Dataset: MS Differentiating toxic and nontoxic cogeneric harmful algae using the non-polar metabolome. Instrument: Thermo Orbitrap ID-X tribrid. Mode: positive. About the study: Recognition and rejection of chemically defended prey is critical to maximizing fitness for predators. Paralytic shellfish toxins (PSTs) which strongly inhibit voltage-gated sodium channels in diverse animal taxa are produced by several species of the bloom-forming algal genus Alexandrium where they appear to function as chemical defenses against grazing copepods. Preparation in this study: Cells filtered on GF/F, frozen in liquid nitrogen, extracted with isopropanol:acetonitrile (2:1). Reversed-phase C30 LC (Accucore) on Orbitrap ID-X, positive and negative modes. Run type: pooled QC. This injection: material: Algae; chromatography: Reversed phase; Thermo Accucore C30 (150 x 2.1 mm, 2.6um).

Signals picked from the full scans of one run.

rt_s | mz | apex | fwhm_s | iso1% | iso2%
196 | 377.284 | 8.6e5 | 4 | - | -
196 | 465.514 | 8.0e5 | 7 | - | -
197 | 674.520 | 2.3e6 | 4 | 52 | -
197 | 600.484 | 1.7e6 | 4 | 36 | -
197 | 173.448 | 1.8e6 | 8 | - | -
197 | 1566.119 | 1.5e6 | 3 | 135 | 51
197 | 612.462 | 1.2e6 | 4 | - | -
197 | 778.714 | 1.1e6 | 4 | - | -
197 | 766.504 | 8.7e5 | 4 | - | -
198 | 1425.007 | 3.9e6 | 3 | 88 | 52
198 | 1595.101 | 1.1e6 | 2 | 98 | -
198 | 810.529 | 8.3e5 | 6 | - | -
199 | 616.515 | 4.2e6 | 5 | 52 | -
199 | 746.557 | 3.0e6 | 4 | 58 | -
199 | 620.510 | 8.9e5 | 3 | - | -
199 | 858.540 | 7.6e5 | 4 | 84 | -
199 | 1850.474 | 6.4e5 | 6 | - | -
199 | 653.441 | 6.2e5 | 3 | - | -
199 | 1783.775 | 5.4e5 | 4 | - | -
199 | 607.436 | 2.0e6 | 3 | 56 | -
199 | 808.524 | 1.8e6 | 4 | - | -
199 | 333.242 | 8.8e5 | 2 | - | -
199 | 589.425 | 8.6e5 | 3 | - | -
199 | 613.466 | 5.9e5 | 3 | - | -
200 | 1400.983 | 2.2e6 | 3 | 80 | -
200 | 716.567 | 1.8e6 | 4 | 60 | -
200 | 698.499 | 1.8e6 | 4 | 52 | -
200 | 640.515 | 1.5e6 | 6 | - | -
200 | 754.562 | 1.0e6 | 4 | 48 | -
200 | 600.462 | 9.3e5 | 3 | - | -
200 | 845.517 | 6.7e5 | 4 | - | -
200 | 878.570 | 3.9e6 | 3 | 63 | 17
200 | 686.182 | 3.1e6 | 4 | 33 | 33
200 | 740.546 | 2.2e6 | 4 | 36 | -
200 | 740.531 | 2.2e6 | 3 | 46 | -
200 | 736.513 | 1.7e6 | 4 | 64 | -
200 | 816.598 | 1.6e6 | 5 | - | -
200 | 830.614 | 1.5e6 | 8 | - | -
200 | 636.520 | 1.2e6 | 3 | - | -
200 | 834.540 | 1.2e6 | 4 | 51 | -
200 | 804.598 | 7.5e5 | 3 | - | -
200 | 862.542 | 6.6e5 | 5 | - | -
201 | 629.418 | 2.8e6 | 3 | 44 | 11
201 | 762.531 | 6.0e5 | 4 | - | -
201 | 816.562 | 2.9e6 | 4 | 43 | 10
201 | 652.494 | 2.1e6 | 4 | 58 | -
201 | 745.487 | 6.1e5 | 2 | - | -
202 | 903.667 | 4.5e6 | 4 | 63 | 20
202 | 492.405 | 1.5e6 | 3 | 33 | -
202 | 447.347 | 1.5e6 | 13 | 36 | -
202 | 824.646 | 1.1e6 | 4 | 47 | -
202 | 712.572 | 9.1e5 | 6 | 39 | -
202 | 928.599 | 8.6e5 | 3 | 53 | -
202 | 668.546 | 7.8e5 | 3 | 56 | -
202 | 645.470 | 6.8e5 | 3 | 36 | -
202 | 641.518 | 6.7e5 | 4 | - | -
202 | 536.588 | 6.2e5 | 3 | 36 | -
202 | 821.518 | 5.6e5 | 3 | - | -
202 | 534.452 | 5.4e5 | 3 | 46 | -
202 | 798.588 | 3.5e6 | 7 | 50 | -
202 | 590.445 | 1.2e6 | 4 | 41 | -
202 | 684.541 | 7.0e5 | 6 | 41 | -
202 | 836.604 | 6.9e5 | 3 | 40 | -
202 | 754.619 | 5.6e5 | 5 | 60 | -
202 | 652.551 | 5.5e5 | 8 | - | -
203 | 954.615 | 8.4e5 | 5 | 52 | -
203 | 843.755 | 1.8e6 | 6 | 70 | 20
203 | 811.497 | 1.1e6 | 5 | 51 | -
203 | 562.504 | 8.0e5 | 3 | 29 | -
204 | 865.579 | 1.2e6 | 5 | - | -
204 | 471.508 | 5.7e5 | 3 | - | -
205 | 470.504 | 2.0e6 | 5 | 32 | -
205 | 441.453 | 1.9e6 | 5 | 28 | -
205 | 512.551 | 5.6e5 | 4 | 28 | -
205 | 442.473 | 3.1e6 | 6 | 30 | -
205 | 419.397 | 3.1e6 | 4 | 30 | 4
205 | 815.805 | 2.6e6 | 4 | 69 | 17
205 | 859.539 | 1.4e6 | 3 | 46 | 13
205 | 880.928 | 1.2e6 | 4 | 66 | 23
205 | 1212.213 | 1.2e6 | 3 | 89 | 25
205 | 629.475 | 5.9e5 | 6 | - | -
205 | 835.641 | 5.8e5 | 4 | 48 | -
206 | 748.572 | 1.6e6 | 5 | 45 | 14
206 | 770.614 | 1.9e6 | 4 | 51 | 15
206 | 616.461 | 1.2e6 | 4 | 34 | -
206 | 787.693 | 1.1e6 | 6 | - | -
206 | 1256.736 | 1.1e6 | 4 | 66 | 32
206 | 576.483 | 7.1e5 | 4 | 38 | -
206 | 536.588 | 6.2e5 | 3 | - | -
207 | 670.504 | 8.0e5 | 4 | 45 | -
207 | 886.559 | 7.0e5 | 2 | - | -
207 | 857.625 | 6.4e5 | 3 | 61 | -
207 | 871.533 | 1.0e6 | 2 | 66 | -
207 | 760.201 | 8.8e5 | 4 | 49 | 32
207 | 832.557 | 6.2e5 | 5 | 52 | -
207 | 628.551 | 5.7e5 | 4 | 44 | -
208 | 866.578 | 4.0e6 | 4 | 55 | 15
208 | 631.433 | 1.8e6 | 3 | 38 | -
208 | 780.620 | 1.7e6 | 3 | 44 | -
208 | 650.536 | 8.1e5 | 7 | 50 | -
208 | 642.473 | 8.0e5 | 4 | 43 | -
208 | 436.342 | 5.7e5 | 9 | 34 | -
208 | 654.509 | 4.0e6 | 3 | 45 | 8
208 | 760.573 | 1.7e6 | 3 | 55 | 18
208 | 853.579 | 1.4e6 | 3 | - | -
208 | 609.451 | 1.3e6 | 3 | 39 | -
208 | 780.599 | 1.1e6 | 4 | 44 | -
208 | 655.433 | 1.0e6 | 4 | 35 | -
208 | 371.316 | 8.0e5 | 9 | - | -
209 | 638.478 | 2.3e6 | 4 | 34 | 9
209 | 581.478 | 1.1e6 | 4 | 34 | -
209 | 744.520 | 9.2e5 | 4 | 54 | -
209 | 698.557 | 7.1e5 | 6 | 51 | -
209 | 894.609 | 5.7e5 | 3 | 50 | -
210 | 718.562 | 1.3e6 | 6 | 55 | 17
210 | 724.573 | 1.2e6 | 4 | 56 | 11
210 | 790.483 | 1.0e6 | 6 | - | -
210 | 605.477 | 9.2e5 | 7 | 39 | -
210 | 938.672 | 6.4e5 | 6 | 67 | -
210 | 615.441 | 5.4e5 | 3 | 64 | -
210 | 690.531 | 3.7e6 | 4 | 50 | 14
210 | 1585.068 | 3.1e6 | 4 | 107 | 51
210 | 1551.015 | 2.7e6 | 4 | 76 | 43
210 | 922.677 | 2.3e6 | 4 | 71 | 23
210 | 787.523 | 1.9e6 | 4 | 23 | -
210 | 598.504 | 1.6e6 | 5 | 35 | 33
210 | 1568.041 | 1.5e6 | 3 | 109 | 52
210 | 812.556 | 1.4e6 | 5 | 55 | 25
210 | 837.584 | 1.4e6 | 6 | 69 | 19
210 | 1585.569 | 1.2e6 | 3 | 285 | -
210 | 633.451 | 1.1e6 | 3 | 52 | -
210 | 899.672 | 7.9e5 | 4 | 62 | -
210 | 1588.074 | 6.7e5 | 3 | - | -
210 | 1416.968 | 6.6e5 | 3 | 74 | -
210 | 648.520 | 5.9e5 | 7 | - | -
210 | 854.602 | 5.4e5 | 6 | - | -
210 | 1977.828 | 5.4e5 | 3 | - | -
211 | 572.467 | 1.9e6 | 3 | 43 | -
211 | 858.646 | 8.9e5 | 4 | - | -
211 | 646.505 | 8.9e5 | 4 | 28 | -
211 | 766.547 | 3.1e6 | 3 | 45 | -
211 | 716.546 | 1.2e6 | 4 | 46 | -
211 | 835.568 | 1.1e6 | 6 | 49 | -
212 | 789.479 | 2.6e6 | 6 | - | -
212 | 792.562 | 1.9e6 | 4 | 36 | 13
212 | 812.604 | 1.1e6 | 10 | 52 | -
212 | 674.536 | 9.9e5 | 8 | - | -
212 | 622.504 | 2.2e6 | 4 | 45 | -
213 | 930.615 | 1.2e6 | 3 | 61 | -
214 | 736.594 | 1.0e6 | 3 | 34 | -
214 | 872.625 | 7.8e5 | 3 | - | -
215 | 920.661 | 1.5e6 | 4 | 46 | -
215 | 842.578 | 1.1e6 | 4 | 56 | -
215 | 1099.639 | 9.3e5 | 3 | 106 | -
215 | 639.495 | 8.3e5 | 4 | - | -
215 | 770.593 | 7.2e5 | 4 | - | -
215 | 813.608 | 1.1e6 | 3 | - | -
215 | 1850.488 | 6.6e5 | 4 | - | -
216 | 173.448 | 1.8e6 | 6 | - | -
216 | 762.528 | 1.4e6 | 4 | 30 | -
216 | 808.050 | 8.1e5 | 4 | - | -
216 | 821.270 | 7.7e5 | 4 | - | -
216 | 614.478 | 6.9e5 | 4 | - | -
216 | 490.447 | 2.0e6 | 4 | 32 | -
216 | 952.301 | 1.2e6 | 4 | - | -
216 | 750.528 | 7.5e5 | 3 | - | -
216 | 883.533 | 7.2e5 | 3 | - | -
216 | 956.630 | 7.1e5 | 4 | 87 | -
216 | 771.597 | 6.1e5 | 3 | - | -
216 | 954.299 | 5.4e5 | 3 | - | -
217 | 631.433 | 2.1e6 | 4 | 43 | -
217 | 654.509 | 1.9e6 | 4 | - | -
217 | 609.451 | 8.8e5 | 4 | - | -
218 | 700.551 | 8.7e5 | 8 | 60 | -
218 | 770.578 | 7.2e5 | 3 | 54 | -
218 | 953.301 | 6.6e5 | 5 | - | -
218 | 423.431 | 6.1e5 | 11 | - | -
218 | 747.502 | 2.9e6 | 4 | 47 | 9
218 | 1256.897 | 6.1e5 | 4 | - | -
219 | 756.599 | 4.1e6 | 4 | 53 | 15
219 | 632.528 | 2.9e6 | 4 | 41 | -
219 | 553.390 | 2.8e6 | 4 | 28 | -
219 | 1495.085 | 1.6e6 | 3 | 103 | 44
219 | 748.549 | 1.4e6 | 3 | - | -
219 | 604.461 | 9.7e5 | 4 | 44 | -
219 | 702.567 | 6.6e5 | 5 | - | -
219 | 575.445 | 6.5e5 | 3 | - | -
219 | 966.682 | 2.7e6 | 4 | 68 | 25
219 | 698.499 | 1.5e6 | 4 | 53 | 16
219 | 726.531 | 1.0e6 | 4 | 50 | -
219 | 768.578 | 9.5e5 | 4 | 48 | -
219 | 889.576 | 8.0e5 | 6 | - | -
219 | 886.571 | 5.9e5 | 4 | 51 | -
220 | 1203.844 | 1.0e6 | 3 | 92 | 32
220 | 547.403 | 6.9e5 | 3 | 38 | -
220 | 1232.736 | 6.7e5 | 5 | 62 | -
220 | 1291.908 | 5.5e5 | 3 | 74 | -
221 | 569.385 | 3.6e6 | 4 | 31 | 4
221 | 648.523 | 1.7e6 | 3 | 31 | -
221 | 786.624 | 1.6e6 | 4 | 55 | 13
